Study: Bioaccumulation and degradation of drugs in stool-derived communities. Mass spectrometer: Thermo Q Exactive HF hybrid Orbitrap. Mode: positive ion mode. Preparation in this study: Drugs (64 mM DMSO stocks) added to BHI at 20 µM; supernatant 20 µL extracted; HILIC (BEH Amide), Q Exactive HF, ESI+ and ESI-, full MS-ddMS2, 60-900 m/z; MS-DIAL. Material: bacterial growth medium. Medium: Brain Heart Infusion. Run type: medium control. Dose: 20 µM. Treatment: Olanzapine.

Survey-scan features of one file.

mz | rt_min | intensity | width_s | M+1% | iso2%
343.206 | 1.31 | 8.4e5 | 10 | - | -
144.066 | 1.31 | 6.3e5 | 6 | - | -
344.054 | 1.31 | 4.4e5 | 5 | - | -
263.106 | 1.31 | 3.8e5 | 8 | - | -
216.906 | 1.31 | 3.6e5 | 7 | - | -
233.128 | 1.31 | 3.4e5 | 7 | - | -
124.095 | 1.32 | 1.9e6 | 4 | - | -
181.134 | 1.32 | 1.8e6 | 14 | - | -
223.144 | 1.32 | 1.7e6 | 9 | - | -
316.187 | 1.32 | 1.3e6 | 13 | - | -
159.092 | 1.32 | 5.9e5 | 8 | - | -
167.064 | 1.32 | 3.6e5 | 6 | - | -
218.904 | 1.32 | 3.5e5 | 9 | - | -
102.055 | 1.33 | 5.1e5 | 14 | - | -
342.202 | 1.34 | 4.4e6 | 17 | - | -
224.092 | 1.34 | 6.3e5 | 9 | - | -
108.081 | 1.34 | 3.4e5 | 7 | - | -
170.154 | 1.34 | 3.2e5 | 10 | - | -
251.103 | 1.34 | 7.0e5 | 9 | - | -
288.196 | 1.34 | 3.7e5 | 7 | - | -
275.132 | 1.34 | 3.6e5 | 12 | - | -
125.107 | 1.35 | 9.0e5 | 7 | - | -
201.102 | 1.36 | 1.9e6 | 9 | 19 | -
201.123 | 1.36 | 1.7e6 | 10 | - | -
180.088 | 1.36 | 5.7e5 | 9 | - | -
338.169 | 1.36 | 4.3e5 | 12 | - | -
118.065 | 1.37 | 1.6e6 | 10 | - | -
168.121 | 1.37 | 5.9e5 | 9 | - | -
253.191 | 1.37 | 4.5e5 | 11 | - | -
223.108 | 1.37 | 4.4e5 | 11 | - | -
252.109 | 1.38 | 4.4e6 | 8 | 11 | -
161.092 | 1.38 | 2.8e6 | 5 | 8 | -
136.062 | 1.38 | 9.1e5 | 8 | - | -
115.087 | 1.38 | 7.2e5 | 7 | - | -
184.097 | 1.38 | 6.7e5 | 11 | - | -
172.097 | 1.38 | 6.7e5 | 16 | - | -
257.113 | 1.38 | 6.2e5 | 7 | - | -
190.107 | 1.38 | 1.6e6 | 10 | 8 | -
197.092 | 1.38 | 1.1e6 | 6 | 24 | -
397.245 | 1.38 | 1.0e6 | 7 | 21 | -
249.084 | 1.38 | 9.3e5 | 4 | - | -
507.117 | 1.38 | 5.7e5 | 5 | - | -
143.082 | 1.38 | 4.9e5 | 12 | - | -
169.134 | 1.39 | 8.2e5 | 8 | - | -
250.059 | 1.39 | 6.9e5 | 7 | - | -
430.267 | 1.39 | 6.7e5 | 10 | - | -
286.176 | 1.39 | 4.8e5 | 12 | - | -
273.160 | 1.39 | 4.7e5 | 11 | - | -
255.134 | 1.39 | 4.4e5 | 12 | - | -
363.075 | 1.39 | 3.4e5 | 6 | - | -
279.134 | 1.39 | 3.3e5 | 9 | - | -
322.048 | 1.40 | 1.5e6 | 6 | 17 | -
449.237 | 1.41 | 9.5e5 | 9 | 27 | -
445.181 | 1.41 | 4.1e5 | 6 | - | -
222.087 | 1.41 | 5.7e5 | 9 | - | -
316.129 | 1.42 | 1.6e6 | 6 | 19 | -
492.118 | 1.42 | 8.8e5 | 6 | 27 | -
142.098 | 1.42 | 8.1e5 | 8 | - | -
384.347 | 1.42 | 6.4e5 | 36 | 31 | -
254.102 | 1.42 | 4.3e5 | 6 | - | -
453.271 | 1.42 | 3.9e5 | 21 | - | -
125.071 | 1.43 | 4.6e6 | 14 | 7 | -
390.202 | 1.43 | 4.6e5 | 10 | - | -
202.180 | 1.43 | 4.1e5 | 19 | - | -
203.103 | 1.43 | 3.4e5 | 7 | - | -
128.082 | 1.43 | 3.6e6 | 7 | - | -
413.239 | 1.43 | 1.9e6 | 10 | 20 | -
435.221 | 1.43 | 1.5e6 | 9 | 23 | -
246.112 | 1.43 | 1.4e6 | 9 | 15 | -
193.134 | 1.43 | 9.4e5 | 12 | - | -
299.032 | 1.43 | 5.0e5 | 8 | - | -
228.196 | 1.43 | 3.9e5 | 21 | - | -
200.092 | 1.44 | 1.3e6 | 14 | 9 | -
312.028 | 1.44 | 1.1e6 | 7 | 11 | -
213.100 | 1.44 | 7.3e5 | 7 | - | -
263.150 | 1.44 | 4.9e5 | 17 | - | -
215.102 | 1.45 | 1.6e6 | 15 | - | -
110.035 | 1.45 | 9.8e5 | 7 | - | -
127.062 | 1.45 | 7.4e5 | 5 | - | -
81.017 | 1.45 | 1.5e6 | 12 | - | -
206.046 | 1.47 | 1.6e6 | 8 | - | -
240.084 | 1.47 | 6.1e5 | 5 | - | -
128.046 | 1.47 | 4.0e5 | 4 | - | -
417.141 | 1.47 | 3.7e5 | 4 | - | -
267.077 | 1.47 | 9.8e5 | 10 | - | -
395.159 | 1.47 | 6.0e5 | 4 | - | -
198.113 | 1.47 | 3.2e5 | 8 | - | -
218.102 | 1.48 | 4.5e6 | 5 | 11 | -
248.103 | 1.48 | 1.2e6 | 9 | 13 | -
537.536 | 1.48 | 5.2e5 | 23 | - | -
74.097 | 1.49 | 4.6e6 | 6 | - | -
60.045 | 1.49 | 3.0e6 | 6 | - | -
312.134 | 1.49 | 1.8e6 | 12 | 12 | -
218.085 | 1.49 | 7.5e5 | 10 | - | -
572.308 | 1.49 | 6.4e5 | 12 | 41 | -
307.150 | 1.49 | 5.6e5 | 12 | - | -
84.081 | 1.50 | 1.8e6 | 48 | - | -
178.097 | 1.50 | 1.4e6 | 10 | 12 | -
225.160 | 1.50 | 1.2e6 | 12 | - | -
214.085 | 1.50 | 3.5e5 | 4 | - | -
